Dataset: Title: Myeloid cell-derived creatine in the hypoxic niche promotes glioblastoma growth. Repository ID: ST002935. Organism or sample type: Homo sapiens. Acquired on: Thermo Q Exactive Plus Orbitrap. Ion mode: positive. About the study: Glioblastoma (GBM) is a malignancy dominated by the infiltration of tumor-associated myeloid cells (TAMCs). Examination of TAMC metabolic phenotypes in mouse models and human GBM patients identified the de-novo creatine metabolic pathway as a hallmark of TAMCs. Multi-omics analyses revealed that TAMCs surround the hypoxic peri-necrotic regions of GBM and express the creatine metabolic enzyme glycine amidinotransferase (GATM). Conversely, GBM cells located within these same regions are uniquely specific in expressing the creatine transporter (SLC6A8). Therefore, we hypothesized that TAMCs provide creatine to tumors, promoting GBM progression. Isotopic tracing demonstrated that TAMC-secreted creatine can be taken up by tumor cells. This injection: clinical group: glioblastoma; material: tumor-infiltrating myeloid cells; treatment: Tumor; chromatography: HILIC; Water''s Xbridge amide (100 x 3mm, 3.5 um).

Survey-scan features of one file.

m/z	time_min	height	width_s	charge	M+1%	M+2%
112.087	12.02	1.3e4	10	-	-	-
225.072	12.05	1.1e5	87	1	16	-
346.047	12.05	4.7e4	64	-	-	-
138.919	12.05	2.5e4	76	-	-	-
145.134	12.05	1.9e4	30	-	-	-
142.123	12.05	1.8e4	8	-	-	-
106.053	12.05	1.4e4	28	-	-	-
254.911	12.05	1.3e4	12	-	-	-
194.873	12.05	1.2e4	12	-	-	-
278.955	12.09	4.7e4	66	-	-	-
114.893	12.09	3.7e4	36	-	-	-
88.112	12.09	3.7e4	78	-	-	-
152.888	12.09	3.1e4	52	-	-	-
395.292	12.09	2.0e4	18	-	-	-
174.128	12.09	1.7e4	36	-	-	-
176.139	12.09	1.5e4	12	-	-	-
195.968	12.09	1.5e4	30	-	-	-
86.024	12.09	1.3e4	10	-	-	-
160.901	12.12	2.5e5	78	-	-	-
206.077	12.12	1.5e5	80	1	14	-
112.896	12.12	1.1e5	56	-	-	-
94.930	12.12	7.1e4	72	-	-	-
176.875	12.12	6.0e4	26	-	-	-
168.077	12.12	4.0e4	14	-	-	-
200.894	12.12	3.8e4	76	-	-	-
170.854	12.12	3.2e4	26	-	-	-
152.082	12.12	2.8e4	80	-	-	-
152.071	12.12	2.4e4	82	-	-	-
156.102	12.12	2.2e4	54	-	-	-
245.043	12.12	1.9e4	14	-	-	-
176.092	12.12	1.7e4	28	-	-	-
163.087	12.12	1.3e4	18	-	-	-
155.087	12.16	1.0e5	70	-	-	-
83.064	12.16	3.4e4	20	-	-	-
154.086	12.16	2.2e4	44	-	-	-
196.952	12.16	2.0e4	72	-	-	-
159.092	12.16	1.8e4	38	-	-	-
227.070	12.16	1.8e4	62	-	-	-
93.045	12.16	1.2e4	8	-	-	-
179.118	12.16	1.1e4	12	-	-	-
117.113	12.19	1.9e5	68	-	-	-
180.904	12.19	1.3e5	10	-	-	-
196.878	12.19	9.9e4	12	-	-	-
172.119	12.19	5.7e4	66	-	-	-
164.930	12.19	4.8e4	10	-	-	-
260.044	12.19	3.4e4	84	-	-	-
300.863	12.19	2.8e4	10	-	-	-
125.090	12.19	2.3e4	54	-	-	-
179.064	12.19	2.0e4	34	-	-	-
61.048	12.19	2.0e4	68	-	-	-
488.960	12.22	1.2e5	16	-	-	-
278.881	12.22	9.0e4	6	-	-	-
390.983	12.22	4.6e4	10	-	-	-
156.113	12.22	2.1e4	22	-	-	-
395.195	12.25	6.2e4	18	-	-	-
435.028	12.25	4.5e4	16	-	-	-
337.049	12.25	4.0e4	16	-	-	-
375.008	12.25	3.5e4	12	-	-	-
185.021	12.25	2.9e4	91	-	-	-
394.053	12.29	1.0e5	16	-	-	-
332.057	12.29	1.0e5	14	-	-	-
683.062	12.29	7.8e4	16	-	-	-
422.195	12.29	4.9e4	22	-	-	-
699.035	12.29	4.8e4	12	-	-	-
549.984	12.29	4.5e4	16	-	-	-
410.027	12.29	4.0e4	12	-	-	-
504.933	12.29	4.0e4	18	-	-	-
301.187	12.29	3.7e4	16	-	-	-
186.058	12.29	3.0e4	10	-	-	-
409.183	12.29	2.9e4	20	-	-	-
204.123	12.29	2.2e4	68	-	-	-
212.043	12.32	2.5e5	10	-	-	-
857.034	12.32	2.5e5	12	1	19	10
395.058	12.32	2.3e5	16	1	15	-
349.055	12.32	2.0e5	14	-	-	-
376.064	12.32	1.7e5	12	-	-	-
293.113	12.32	1.0e5	12	-	-	-
781.039	12.32	1.0e5	12	-	-	-
586.937	12.32	8.9e4	20	-	-	-
665.075	12.32	8.5e4	10	-	-	-
511.021	12.32	7.3e4	16	-	-	-
743.080	12.32	7.1e4	10	-	-	-
408.092	12.32	7.0e4	12	-	-	-
645.104	12.32	6.3e4	14	-	-	-
797.012	12.32	5.9e4	14	-	-	-
328.082	12.32	5.4e4	16	-	-	-
376.259	12.32	4.8e4	70	-	-	-
82.760	12.32	4.4e4	14	-	-	-
337.143	12.32	3.7e4	24	-	-	-
97.765	12.32	3.7e4	12	-	-	-
370.998	12.32	3.7e4	16	-	-	-
507.995	12.32	3.4e4	12	-	-	-
116.069	12.32	3.4e4	38	-	-	-
123.084	12.32	3.3e4	28	-	-	-
708.976	12.32	2.9e4	16	-	-	-
73.452	12.32	2.8e4	10	-	-	-
105.041	12.32	2.6e4	16	-	-	-
293.084	12.35	1.3e5	12	-	-	-
433.015	12.35	1.2e5	16	-	-	-
331.024	12.35	9.9e4	12	-	-	-
496.063	12.35	9.5e4	10	-	-	-
348.071	12.35	5.0e4	12	-	-	-
389.098	12.35	4.8e4	12	-	-	-
375.089	12.35	4.6e4	12	-	-	-
73.453	12.35	4.1e4	10	-	-	-
894.989	12.35	3.5e4	14	-	-	-
318.300	12.35	3.2e4	126	-	-	-
77.800	12.35	3.0e4	8	-	-	-
184.073	12.35	2.7e4	34	-	-	-
298.186	12.35	2.4e4	24	-	-	-
174.149	12.35	1.9e4	16	-	-	-
160.060	12.39	2.1e5	14	-	-	-
73.273	12.39	7.2e4	12	-	-	-
331.018	12.39	5.0e4	14	-	-	-
530.992	12.39	4.7e4	10	-	-	-
879.015	12.39	4.4e4	14	-	-	-
64.017	12.39	2.8e4	22	-	-	-
298.000	12.39	2.8e4	44	-	-	-
564.955	12.42	2.1e5	16	-	-	-
132.066	12.42	1.6e5	20	-	-	-
744.934	12.42	1.5e5	16	-	-	-
662.930	12.42	9.6e4	14	-	-	-
646.956	12.42	8.6e4	18	-	-	-
77.071	12.42	8.0e4	30	-	-	-
570.962	12.42	6.5e4	22	-	-	-
275.935	12.42	5.1e4	147	-	-	-
722.951	12.42	5.0e4	12	-	-	-
531.036	12.42	4.6e4	16	-	-	-
370.004	12.42	4.5e4	16	-	-	-
394.075	12.42	3.7e4	14	-	-	-
248.185	12.42	2.8e4	12	-	-	-
279.005	12.45	1.3e5	60	-	-	-
218.984	12.45	9.8e4	56	-	-	-
611.001	12.45	6.7e4	18	-	-	-
760.905	12.45	4.5e4	12	-	-	-
164.092	12.45	3.1e4	18	-	-	-
146.027	12.45	2.5e4	14	-	-	-
140.071	12.45	2.2e4	80	-	-	-
288.254	12.45	2.1e4	24	-	-	-
189.123	12.45	1.8e4	38	-	-	-
316.961	12.49	8.8e4	58	-	-	-
260.011	12.49	5.3e4	80	-	-	-
782.887	12.49	3.5e4	6	-	-	-
89.071	12.49	3.1e4	36	-	-	-
149.071	12.49	1.9e4	72	-	-	-
281.951	12.49	1.4e4	16	-	-	-
373.911	12.52	7.2e4	50	-	-	-
430.861	12.52	6.4e4	24	-	-	-
258.897	12.52	1.7e4	66	-	-	-
297.991	12.55	5.5e4	22	-	-	-
338.902	12.55	3.0e4	28	-	-	-
438.842	12.55	2.5e4	20	-	-	-
358.875	12.55	2.5e4	14	-	-	-
353.921	12.55	2.4e4	24	-	-	-
395.967	12.55	1.9e4	20	-	-	-
80.037	12.55	1.6e4	20	-	-	-
280.964	12.59	9.9e4	22	-	-	-
360.883	12.59	3.6e4	34	-	-	-
476.798	12.59	2.9e4	20	-	-	-
528.838	12.59	2.7e4	14	-	-	-
436.879	12.59	2.2e4	18	-	-	-
380.858	12.59	1.9e4	38	-	-	-
405.210	12.59	1.8e4	117	-	-	-
310.009	12.62	2.3e5	10	1	6	-
302.946	12.62	9.8e4	30	-	-	-
354.876	12.62	5.2e4	38	-	-	-
83.058	12.62	4.9e4	20	-	-	-
314.964	12.62	3.1e4	12	-	-	-
686.755	12.62	1.9e4	22	-	-	-
610.765	12.62	1.7e4	50	-	-	-
161.993	12.62	1.6e4	46	-	-	-
692.767	12.62	1.5e4	16	-	-	-
118.123	12.62	1.2e4	16	-	-	-
318.920	12.65	6.8e4	44	-	-	-
370.850	12.65	4.5e4	48	-	-	-
347.017	12.65	4.3e4	20	-	-	-
292.982	12.65	3.8e4	8	-	-	-
436.319	12.65	3.3e4	8	-	-	-
330.938	12.65	3.1e4	10	-	-	-
243.026	12.65	2.2e4	18	-	-	-
454.852	12.65	2.1e4	64	-	-	-
137.059	12.65	1.7e4	52	-	-	-
670.785	12.65	1.7e4	24	-	-	-
126.091	12.65	1.6e4	16	-	-	-
256.899	12.69	1.8e5	86	-	-	-
240.925	12.69	1.0e5	52	-	-	-
490.810	12.69	7.0e4	52	-	-	-
144.982	12.69	5.1e4	80	-	-	-
422.905	12.69	2.6e4	40	-	-	-
452.853	12.69	2.6e4	22	-	-	-
572.812	12.69	2.3e4	16	-	-	-
416.897	12.69	2.0e4	18	-	-	-
324.928	12.69	2.0e4	44	-	-	-
708.741	12.69	1.5e4	28	-	-	-
175.108	12.69	1.5e4	18	-	-	-
215.158	12.69	1.4e4	18	-	-	-
132.085	12.69	1.3e4	10	-	-	-
158.150	12.69	1.1e4	24	-	-	-
164.128	12.69	1.1e4	28	-	-	-
142.948	12.72	1.4e5	167	-	-	-
183.975	12.72	1.0e5	134	-	-	-
474.835	12.72	7.0e4	42	-	-	-
340.902	12.72	4.6e4	72	-	-	-
458.861	12.72	3.3e4	38	-	-	-
89.071	12.72	3.1e4	12	-	-	-
588.783	12.72	2.8e4	26	-	-	-
536.856	12.72	2.7e4	44	-	-	-
414.884	12.72	2.3e4	42	-	-	-
374.850	12.72	2.1e4	34	-	-	-
454.816	12.72	1.6e4	22	-	-	-
400.923	12.72	1.5e4	26	-	-	-
230.175	12.72	1.4e4	20	-	-	-
684.487	12.72	1.4e4	12	-	-	-
127.123	12.72	1.2e4	10	-	-	-
262.907	12.75	5.4e4	90	-	-	-
428.037	12.75	4.1e4	38	-	-	-
506.782	12.75	2.3e4	52	-	-	-
574.811	12.75	2.0e4	60	-	-	-
478.835	12.75	1.9e4	22	-	-	-
186.995	12.75	1.5e4	36	-	-	-
552.830	12.75	1.4e4	30	-	-	-
204.087	12.75	1.3e4	16	-	-	-
226.048	12.75	1.1e4	32	-	-	-
594.791	12.75	1.0e4	18	-	-	-
438.879	12.79	4.8e4	58	-	-	-
494.809	12.79	2.8e4	58	-	-	-
395.892	12.79	2.8e4	64	-	-	-
520.882	12.79	2.0e4	44	-	-	-
156.138	12.79	1.7e4	34	-	-	-
409.183	12.79	1.5e4	12	-	-	-
227.070	12.79	1.4e4	24	-	-	-
411.867	12.82	2.5e4	88	-	-	-
146.980	12.82	2.2e4	74	-	-	-
276.217	12.82	1.6e4	46	-	-	-
151.123	12.82	1.5e4	34	-	-	-
263.028	12.85	3.6e4	138	-	-	-
398.839	12.85	2.9e4	98	-	-	-
202.107	12.85	1.3e4	30	-	-	-
258.279	12.85	1.2e4	16	-	-	-
133.076	12.85	1.2e4	30	-	-	-
145.069	12.85	1.1e4	20	-	-	-
272.873	12.89	7.4e4	82	-	-	-
392.832	12.89	5.2e4	94	-	-	-
356.876	12.89	3.2e4	86	-	-	-
340.081	12.89	2.9e4	8	-	-	-
357.934	12.89	2.8e4	54	-	-	-
300.984	12.89	2.8e4	62	-	-	-
496.817	12.89	2.5e4	38	-	-	-
452.841	12.89	2.3e4	36	-	-	-
468.817	12.89	2.2e4	44	-	-	-
152.128	12.89	1.8e4	18	-	-	-
196.126	12.89	1.7e4	38	-	-	-
274.871	12.89	1.6e4	12	-	-	-
180.102	12.89	1.4e4	14	-	-	-
183.124	12.89	1.2e4	12	-	-	-
558.837	12.92	2.1e4	60	-	-	-
154.086	12.92	1.7e4	78	-	-	-
476.834	12.92	1.7e4	40	-	-	-
138.938	12.92	1.7e4	100	-	-	-
131.090	12.92	1.6e4	106	-	-	-
176.894	12.95	5.2e4	203	-	-	-
160.920	12.95	3.5e4	141	-	-	-
528.764	12.95	2.2e4	76	-	-	-
162.112	12.95	2.0e4	100	-	-	-
200.237	12.95	1.8e4	117	-	-	-
112.076	12.95	1.4e4	36	-	-	-
138.066	12.95	1.4e4	8	-	-	-
179.118	12.95	1.1e4	20	-	-	-
83.040	12.95	1.0e4	24	-	-	-
83.033	12.95	9.5e3	32	-	-	-
376.858	12.99	7.2e4	56	-	-	-
408.806	12.99	2.3e4	72	-	-	-
437.043	12.99	1.9e4	40	-	-	-
98.060	12.99	1.6e4	122	-	-	-
566.795	12.99	1.2e4	10	-	-	-
378.857	12.99	1.2e4	22	-	-	-
163.087	12.99	1.2e4	44	-	-	-
396.832	13.02	3.3e4	64	-	-	-
161.092	13.02	1.5e4	20	-	-	-
126.074	13.02	1.4e4	18	-	-	-
261.037	13.02	1.3e4	26	-	-	-
83.087	13.02	1.3e4	16	-	-	-
335.955	13.06	2.2e4	54	-	-	-
176.092	13.06	1.7e4	80	-	-	-
222.001	13.06	1.6e4	34	-	-	-
150.112	13.06	1.4e4	20	-	-	-
492.808	13.06	1.3e4	12	-	-	-
87.055	13.09	2.0e4	36	-	-	-
389.257	13.09	1.7e4	102	-	-	-
162.076	13.09	1.5e4	107	-	-	-
155.092	13.09	1.0e4	12	-	-	-
512.791	13.12	3.7e4	44	-	-	-
532.765	13.12	1.9e4	92	-	-	-
298.186	13.12	1.8e4	60	-	-	-
328.197	13.12	1.3e4	32	-	-	-
102.074	13.12	1.1e4	16	-	-	-
77.071	13.16	7.2e4	28	-	-	-
412.806	13.16	2.1e4	88	-	-	-
288.254	13.16	1.7e4	62	-	-	-
721.504	13.16	1.4e4	48	-	-	-
372.347	13.16	1.4e4	22	-	-	-
278.881	13.19	1.3e5	135	-	-	-
126.091	13.19	1.6e4	88	-	-	-
365.157	13.19	1.4e4	24	-	-	-
395.292	13.19	1.4e4	40	-	-	-
414.814	13.22	4.3e4	98	-	-	-
89.071	13.22	3.0e4	18	-	-	-
106.052	13.22	1.4e4	18	-	-	-
199.949	13.26	6.8e4	201	-	-	-
223.075	13.26	4.4e4	16	-	-	-
296.853	13.26	2.4e4	92	-	-	-
102.066	13.26	1.9e4	125	-	-	-
215.158	13.26	1.3e4	26	-	-	-
370.840	13.29	2.2e4	94	-	-	-
626.941	13.32	1.8e4	56	-	-	-
180.102	13.32	1.3e4	18	-	-	-
300.863	13.32	1.2e4	32	-	-	-
200.111	13.32	1.2e4	48	-	-	-
409.183	13.32	1.2e4	16	-	-	-
430.787	13.36	3.5e4	100	-	-	-
278.063	13.36	2.7e4	20	-	-	-
176.139	13.36	1.4e4	38	-	-	-
280.879	13.36	1.3e4	36	-	-	-
168.113	13.36	1.3e4	26	-	-	-
332.885	13.39	1.9e4	183	-	-	-
240.152	13.39	1.3e4	14	-	-	-
180.044	13.39	1.2e4	16	-	-	-
313.890	13.42	2.4e4	139	-	-	-
301.187	13.42	1.9e4	62	-	-	-
164.082	13.42	1.4e4	34	-	-	-
324.928	13.42	1.4e4	46	-	-	-
243.134	13.42	1.3e4	28	-	-	-
222.000	13.46	1.4e4	22	-	-	-
124.039	13.46	1.4e4	38	-	-	-
138.066	13.46	1.4e4	24	-	-	-
106.051	13.46	1.1e4	16	-	-	-
180.113	13.46	1.1e4	18	-	-	-
152.128	13.46	1.0e4	20	-	-	-
367.093	13.46	9.9e3	16	-	-	-
179.118	13.46	9.4e3	22	-	-	-
133.133	13.49	4.7e4	140	-	-	-
387.180	13.49	1.6e4	82	-	-	-
321.131	13.49	1.5e4	121	-	-	-
216.160	13.49	1.4e4	26	-	-	-
248.186	13.49	1.4e4	30	-	-	-
238.027	13.49	1.2e4	14	-	-	-
144.048	13.49	1.2e4	20	-	-	-
552.411	13.49	9.3e3	14	-	-	-
183.124	13.52	1.8e4	155	-	-	-
146.060	13.52	1.2e4	20	-	-	-
186.995	13.52	1.1e4	18	-	-	-
79.042	13.56	1.7e4	185	-	-	-
341.218	13.56	1.7e4	70	-	-	-
133.076	13.56	1.6e4	94	-	-	-
312.827	13.56	1.4e4	50	-	-	-
164.128	13.56	1.2e4	20	-	-	-
230.211	13.56	1.1e4	20	-	-	-
83.069	13.56	1.0e4	34	-	-	-
294.855	13.59	1.4e5	161	-	-	-
180.904	13.59	1.0e5	265	-	-	-
197.128	13.59	2.2e4	68	-	-	-
185.128	13.59	2.0e4	94	-	-	-
189.123	13.59	2.0e4	38	-	-	-
80.037	13.59	1.8e4	122	-	-	-
142.123	13.59	1.7e4	181	-	-	-
171.076	13.59	1.7e4	42	-	-	-
330.337	13.59	1.5e4	58	-	-	-
161.092	13.59	1.5e4	16	-	-	-
253.176	13.59	1.4e4	24	-	-	-
328.197	13.59	1.4e4	16	-	-	-
171.132	13.59	1.2e4	12	-	-	-
85.076	13.59	1.1e4	24	-	-	-
322.077	13.63	4.1e4	8	-	-	-
100.039	13.63	2.2e4	137	-	-	-
194.129	13.63	1.8e4	127	-	-	-
212.839	13.63	1.7e4	24	-	-	-
338.174	13.63	1.4e4	18	-	-	-
124.024	13.66	1.6e4	20	-	-	-
175.108	13.66	1.6e4	46	-	-	-
158.096	13.69	1.3e4	8	-	-	-
211.108	13.69	9.7e3	12	-	-	-
203.150	13.72	1.6e4	30	-	-	-
106.051	13.72	1.3e4	30	-	-	-
118.123	13.72	1.2e4	10	-	-	-
142.026	13.76	2.4e5	18	-	-	-
87.055	13.76	1.6e4	38	-	-	-
458.347	13.76	1.6e4	14	-	-	-
164.082	13.76	1.5e4	46	-	-	-
344.316	13.76	1.4e4	30	-	-	-
310.114	13.76	1.3e4	34	-	-	-
179.982	13.79	2.0e4	36	-	-	-
132.107	13.79	1.9e4	30	-	-	-
229.199	13.79	1.7e4	42	-	-	-
89.071	13.86	3.1e4	22	-	-	-
297.916	13.86	2.5e4	137	-	-	-
166.055	13.86	1.5e4	60	-	-	-
214.180	13.86	1.5e4	70	-	-	-
143.118	13.86	1.4e4	20	-	-	-
86.071	13.86	1.4e4	112	-	-	-
77.071	13.89	7.1e4	36	-	-	-
